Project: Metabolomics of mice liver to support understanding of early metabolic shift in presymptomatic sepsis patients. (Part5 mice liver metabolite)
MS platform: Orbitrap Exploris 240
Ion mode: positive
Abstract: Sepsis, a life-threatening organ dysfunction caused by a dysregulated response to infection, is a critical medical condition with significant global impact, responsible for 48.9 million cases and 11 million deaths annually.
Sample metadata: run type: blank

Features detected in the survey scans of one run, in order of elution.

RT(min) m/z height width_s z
10.63 352.246 1.4e5 4 -
10.63 361.306 1.3e5 3 -
10.63 135.080 1.0e5 11 -
10.63 631.393 9.8e4 60 -
10.63 119.086 9.0e4 12 -
10.63 144.983 8.9e4 5 -
10.63 572.453 7.4e4 5 -
10.63 291.195 6.9e4 15 -
10.63 446.802 6.1e4 3 -
10.64 187.133 1.2e5 13 -
10.64 142.123 8.4e4 10 -
10.64 249.206 7.6e4 37 -
10.64 571.429 7.2e4 9 -
10.64 210.110 7.2e4 9 -
10.64 114.066 6.8e4 21 -
10.64 503.799 6.7e4 7 -
10.64 215.126 6.6e4 18 -
10.65 325.235 4.0e5 5 -
10.65 303.253 2.0e5 5 -
10.65 189.112 1.4e5 14 -
10.65 771.477 1.3e5 5 2
10.65 361.222 6.7e4 13 -
10.65 233.175 6.6e4 6 -
10.67 97.101 8.1e4 74 -
10.67 99.080 7.3e4 5 -
10.67 518.813 7.0e4 10 -
10.67 336.311 6.6e4 13 -
10.67 207.174 6.3e4 4 -
10.68 363.311 1.1e5 7 -
10.69 749.464 1.5e5 4 2
10.69 281.210 7.2e4 9 -
10.69 309.241 6.6e4 7 -
10.70 112.039 6.5e4 32 -
10.71 457.350 1.1e5 4 -
10.71 559.289 1.1e5 3 -
10.71 103.075 7.9e4 15 -
10.71 88.022 7.4e4 17 -
10.71 172.170 6.8e4 11 -
10.71 148.097 6.2e4 9 -
10.72 727.450 2.0e5 6 2
10.72 261.221 1.9e5 5 -
10.72 401.337 1.8e5 5 -
10.72 441.298 1.1e5 76 -
10.72 733.550 9.6e4 5 -
10.72 225.185 8.1e4 17 -
10.72 649.303 7.6e4 17 -
10.72 632.277 7.2e4 5 -
10.72 154.123 6.2e4 5 -
10.72 163.075 6.0e4 7 -
10.73 688.521 3.5e5 5 1
10.73 804.489 8.8e4 28 -
10.73 397.271 6.5e4 9 -
10.74 705.437 3.4e5 5 2
10.74 600.697 7.6e4 8 -
10.74 300.290 7.4e4 3 -
10.74 326.147 5.6e4 5 -
10.75 644.494 4.2e5 5 1
10.75 483.377 9.6e4 23 -
10.75 491.309 9.5e4 19 -
10.75 109.065 8.9e4 26 -
10.75 513.322 8.0e4 35 -
10.75 192.008 6.5e4 6 -
10.76 143.070 7.1e4 6 -
10.76 565.855 7.1e4 12 -
10.78 683.424 3.8e5 6 2
10.78 601.471 1.7e5 5 -
10.78 86.060 8.0e4 42 -
10.78 507.793 7.2e4 11 -
10.78 70.073 6.9e4 6 -
10.78 343.296 6.4e4 7 -
10.79 716.437 6.0e4 3 -
10.80 640.903 9.9e4 4 -
10.80 543.842 5.8e4 4 -
10.81 557.445 1.8e5 5 -
10.81 535.335 1.0e5 9 -
10.81 207.159 7.6e4 3 -
10.81 369.384 5.4e4 3 -
10.82 526.431 8.6e4 16 -
10.82 197.154 8.5e4 64 -
10.82 139.075 6.2e4 18 -
10.83 576.378 3.0e5 5 1
10.83 513.418 1.9e5 7 -
10.83 624.236 9.0e4 84 -
10.83 495.224 7.2e4 12 -
10.83 532.710 5.9e4 7 -
10.83 143.107 5.7e4 8 -
10.83 489.314 5.2e4 3 -
10.84 477.301 1.0e5 11 -
10.84 507.369 8.9e4 3 -
10.84 193.143 8.3e4 35 -
10.84 244.227 7.7e4 17 -
10.84 184.133 7.6e4 17 -
10.84 446.802 6.4e4 7 -
10.84 284.267 5.4e4 5 -
10.85 716.516 1.2e5 18 -
10.85 144.983 9.0e4 18 -
10.85 679.341 7.8e4 8 -
10.85 246.178 7.4e4 14 -
10.85 619.527 7.0e4 15 -
10.85 337.272 6.6e4 10 -
10.86 424.363 3.7e5 7 -
10.86 358.308 1.1e5 9 -
10.86 98.079 7.7e4 28 -
10.86 602.430 7.4e4 5 -
10.87 336.326 3.2e5 10 1
10.87 281.247 1.4e5 33 -
10.87 485.356 9.7e4 4 -
10.87 363.310 8.2e4 7 -
10.87 257.247 8.1e4 60 -
10.87 518.812 8.1e4 12 -
10.87 336.311 6.8e4 8 -
10.87 123.055 6.8e4 5 -
10.89 503.887 1.7e5 19 -
10.89 469.296 8.7e4 9 -
10.89 163.075 7.3e4 14 -
10.89 177.956 6.8e4 12 -
10.89 397.272 6.6e4 8 -
10.89 220.935 6.6e4 12 -
10.89 431.777 5.8e4 6 -
10.89 119.085 5.7e4 5 -
10.90 672.489 1.9e5 5 -
10.90 463.342 1.7e5 5 2
10.90 193.970 9.5e4 11 -
10.91 441.329 1.5e5 5 -
10.91 319.284 9.4e4 29 -
10.91 267.231 8.0e4 28 -
10.91 564.359 7.9e4 14 -
10.91 187.133 7.4e4 7 -
10.91 183.138 7.2e4 7 -
10.91 313.310 5.5e4 5 -
10.92 558.403 1.0e5 6 -
10.92 135.117 7.5e4 21 -
10.92 150.112 6.6e4 10 -
10.92 141.001 5.8e4 6 -
10.93 620.404 2.2e5 5 1
10.93 504.389 1.1e5 20 -
10.93 291.232 9.0e4 5 -
10.93 580.417 8.8e4 7 -
10.93 249.206 6.7e4 7 -
10.93 237.185 6.1e4 9 -
10.94 540.447 4.2e5 5 1
10.94 820.599 1.1e5 5 -
10.94 253.142 8.1e4 6 -
10.94 121.101 7.9e4 17 -
10.94 804.490 7.8e4 5 -
10.94 230.890 7.7e4 8 -
10.94 99.080 6.5e4 6 -
10.94 600.698 6.0e4 5 -
10.95 536.390 9.9e4 9 -
10.95 365.303 9.4e4 59 -
10.95 96.044 8.3e4 15 -
10.95 243.195 7.7e4 15 -
10.95 746.561 7.7e4 6 -
10.95 154.123 6.9e4 5 -
10.96 694.496 1.2e5 113 -
10.96 421.340 1.0e5 3 -
10.96 136.990 8.2e4 41 -
10.96 255.158 6.7e4 12 -
10.96 253.180 6.2e4 6 -
10.97 131.070 8.4e4 23 -
10.98 776.573 1.8e5 5 -
10.98 469.295 1.0e5 12 -
10.98 397.304 8.8e4 3 -
10.98 649.303 8.4e4 9 -
10.98 183.174 8.3e4 20 -
10.98 88.022 6.5e4 3 -
10.99 468.289 1.1e5 4 -
10.99 472.780 7.6e4 19 -
10.99 103.075 6.2e4 12 -
11.01 732.547 3.4e5 5 1
11.01 579.361 8.9e4 14 -
11.02 540.411 2.5e5 6 -
11.02 664.429 1.3e5 4 -
11.02 285.298 7.8e4 41 -
11.03 255.232 4.0e5 7 1
11.03 719.703 3.7e5 6 -
11.03 543.341 3.6e5 3 2
11.03 526.431 3.1e5 8 -
11.03 477.301 2.6e5 5 -
11.03 584.473 2.5e5 5 -
11.03 609.379 1.9e5 3 -
11.03 521.829 1.9e5 9 -
11.03 237.221 1.8e5 6 -
11.03 631.392 1.7e5 6 -
11.03 565.855 1.6e5 5 -
11.03 535.335 1.6e5 9 -
11.03 658.510 1.4e5 12 -
11.03 513.322 1.3e5 57 -
11.03 665.460 1.3e5 180 -
11.03 181.987 1.3e5 4 -
11.03 242.248 1.0e5 5 -
11.03 218.211 1.0e5 5 -
11.03 470.350 1.0e5 9 -
11.03 492.364 1.0e5 4 -
11.03 760.584 1.0e5 9 -
11.03 467.301 9.9e4 7 -
11.03 495.224 9.9e4 22 -
11.03 415.211 9.7e4 9 -
11.03 702.536 9.7e4 9 -
11.03 439.380 8.9e4 18 -
11.03 85.101 8.4e4 41 -
11.04 517.779 4.0e5 2 -
11.04 152.969 1.2e5 6 -
11.04 461.363 9.5e4 18 -
11.04 185.154 7.6e4 10 -
11.04 197.117 7.1e4 6 -
11.05 485.306 3.5e5 7 -
11.05 134.959 1.6e5 7 -
11.05 679.341 9.2e4 61 -
11.05 246.862 8.1e4 12 -
11.06 952.577 2.1e5 5 1
11.06 143.107 8.0e4 9 -
11.07 496.384 1.8e5 7 -
11.07 121.954 1.0e5 5 -
11.07 315.134 8.4e4 20 -
11.07 127.112 6.4e4 4 -
11.07 103.075 6.3e4 6 -
11.07 96.044 6.1e4 5 -
11.08 463.293 1.2e5 5 -
11.08 708.456 1.1e5 4 -
11.08 600.698 7.3e4 19 -
11.09 71.086 2.7e5 18 -
11.09 496.340 8.5e4 3 -
11.09 281.912 8.4e4 7 -
11.09 167.034 7.7e4 8 -
11.09 491.309 7.6e4 8 -
11.09 131.070 7.5e4 7 -
11.09 253.180 7.3e4 7 -
11.09 215.126 7.1e4 5 -
11.09 328.012 6.9e4 5 -
11.10 908.552 3.2e5 6 1
11.10 414.270 2.8e5 12 -
11.10 150.027 1.3e5 28 -
11.10 115.038 1.2e5 3 -
11.10 286.274 9.7e4 8 -
11.10 595.371 9.6e4 11 -
11.10 209.190 8.2e4 45 -
11.10 377.326 6.7e4 9 -
11.10 190.988 6.0e4 4 -
11.11 312.362 2.1e5 11 -
11.11 452.358 1.4e5 11 -
11.11 422.327 1.3e5 10 -
11.11 296.899 8.1e4 5 -
11.11 113.132 7.8e4 11 -
11.11 253.143 7.4e4 7 -
11.11 673.493 6.3e4 3 -
11.12 358.368 1.8e5 5 -
11.12 354.270 7.1e4 16 -
11.12 564.359 6.8e4 11 -
11.14 864.525 3.8e5 7 1
11.14 429.240 1.6e5 12 -
11.14 352.321 8.9e4 7 -
11.14 535.335 8.7e4 3 -
11.14 109.065 7.2e4 40 -
11.14 269.211 6.4e4 7 -
11.15 246.863 8.2e4 7 -
11.15 183.138 8.2e4 16 -
11.15 172.170 5.8e4 12 -
11.16 628.463 1.9e5 7 -
11.16 267.231 7.9e4 22 -
11.16 207.174 7.8e4 9 -
11.16 300.290 6.6e4 5 -
11.17 225.185 7.7e4 22 -
11.17 213.185 6.9e4 8 -
11.17 103.050 6.8e4 14 -
11.17 431.777 5.5e4 7 -
11.18 292.285 3.5e5 5 -
11.18 98.079 9.1e4 24 -
11.18 75.811 7.1e4 61 -
11.18 617.384 6.0e4 6 -
11.18 702.413 6.0e4 5 -
11.19 584.437 2.6e5 5 1
11.19 297.241 2.1e5 6 -
11.19 193.122 8.1e4 71 -
11.19 313.310 7.4e4 13 -
11.19 190.988 7.0e4 3 -
11.19 233.174 6.5e4 7 -
11.20 659.288 3.6e5 5 -
11.20 637.305 2.9e5 5 1
11.20 675.262 1.5e5 5 -
11.20 512.316 1.4e5 5 -
11.20 407.337 1.2e5 5 -
11.20 668.348 9.5e4 3 -
11.20 99.080 8.3e4 35 -
11.20 565.855 8.1e4 18 -
11.20 135.117 8.0e4 30 -
11.20 174.962 7.8e4 5 -
11.20 434.852 6.6e4 11 -
11.21 512.795 9.5e4 94 -
11.21 207.159 7.8e4 16 -
11.21 257.247 5.7e4 5 -
11.22 389.306 9.0e4 7 -
11.22 326.147 5.7e4 6 -
11.23 540.411 2.3e5 6 -
11.23 143.070 7.2e4 65 -
11.23 341.267 7.0e4 3 -
11.23 477.302 6.0e4 5 -
11.23 114.066 5.9e4 8 -
11.23 313.178 5.7e4 5 -
11.25 700.264 1.4e5 72 -
11.25 535.335 9.9e4 20 -
11.25 127.112 7.7e4 13 -
11.25 285.206 6.3e4 9 -
11.26 732.447 3.8e5 6 1
11.27 309.240 9.3e4 8 -
11.27 112.039 6.9e4 18 -
11.28 269.247 3.2e5 7 -
11.28 517.778 9.1e4 8 -
11.28 253.180 8.5e4 142 -
11.28 143.107 8.1e4 11 -
11.28 172.170 7.6e4 9 -
11.28 587.868 7.5e4 12 -
11.28 177.956 6.6e4 10 -
11.29 556.342 1.2e5 5 -
11.29 144.983 8.8e4 76 -
11.29 244.191 8.2e4 50 -
11.29 193.970 7.8e4 9 -
11.29 471.796 6.8e4 5 -
11.30 688.421 2.9e5 5 1
11.30 470.351 1.2e5 10 -
11.30 448.336 1.0e5 5 -
11.30 193.143 8.5e4 53 -
11.30 302.246 7.7e4 3 -
11.30 96.044 6.3e4 7 -
11.31 280.263 2.2e5 5 -
11.31 289.274 1.9e5 39 -
11.31 237.221 9.3e4 7 -
11.31 760.463 7.1e4 11 -
11.31 571.461 7.0e4 7 -
11.31 150.112 6.9e4 11 -
11.32 644.395 2.1e5 7 1
11.32 601.373 1.7e5 7 -
11.32 121.101 8.6e4 105 -
11.32 527.434 7.1e4 7 -
11.32 481.890 7.0e4 7 -
11.32 331.889 6.5e4 28 -
11.32 106.086 6.2e4 14 -
11.33 600.368 2.1e5 6 -
11.33 426.324 1.4e5 6 2
11.33 139.075 7.6e4 16 -
11.33 489.314 7.4e4 7 -
11.34 349.237 2.2e5 5 -
11.34 87.085 9.6e4 20 -
11.34 285.298 8.9e4 31 -
11.34 481.817 8.7e4 92 -
11.34 311.257 7.4e4 5 -
11.34 121.954 7.3e4 6 -
11.34 244.227 6.6e4 6 -
11.34 804.491 6.1e4 7 -
11.34 306.300 5.7e4 6 -
11.36 790.589 1.6e5 9 1
11.36 404.312 1.1e5 7 -
11.36 213.160 8.7e4 30 -
11.36 111.080 8.3e4 40 -
11.36 326.147 7.9e4 5 -
11.36 233.175 6.1e4 10 -
11.37 834.615 1.4e5 7 -
11.37 691.350 1.3e5 76 -
11.37 684.297 1.2e5 103 -
11.37 85.101 7.6e4 23 -
11.37 478.368 7.5e4 6 -
11.38 347.125 7.2e4 12 -
11.38 119.086 6.4e4 10 -
11.39 257.190 9.8e4 6 -
11.39 97.101 8.0e4 18 -
11.39 300.290 7.1e4 13 -
11.39 187.133 6.7e4 9 -
11.40 746.563 2.9e5 9 1
11.40 350.327 1.4e5 49 -
11.40 253.142 8.0e4 38 -
11.40 246.863 7.1e4 12 -
11.40 415.211 6.8e4 8 -
11.40 320.921 6.1e4 6 -
11.42 477.301 7.2e4 7 -
11.42 521.772 6.9e4 3 -
11.42 257.247 6.3e4 8 -
11.43 229.143 8.1e4 9 -
11.43 440.869 6.3e4 5 -
11.44 193.970 8.0e4 11 -
11.44 123.055 7.4e4 7 -
11.44 469.296 6.1e4 5 -
11.44 369.384 5.8e4 4 -
11.44 103.050 5.6e4 5 -
11.45 296.899 8.4e4 33 -
11.45 806.568 7.0e4 6 -
11.45 158.962 7.0e4 6 -
11.45 175.036 6.5e4 9 -
11.45 361.222 6.1e4 17 -
11.45 127.075 5.9e4 5 -
11.47 70.065 8.7e4 144 -
11.47 249.206 8.4e4 31 -
11.47 113.096 7.8e4 28 -
11.47 564.359 7.7e4 12 -
11.48 661.312 2.8e5 85 -
11.48 554.409 1.5e5 26 -
11.48 291.195 8.4e4 24 -
11.48 183.174 8.3e4 25 -
11.48 470.812 6.5e4 10 -
11.48 200.165 5.1e4 6 -
11.49 184.133 6.6e4 7 -
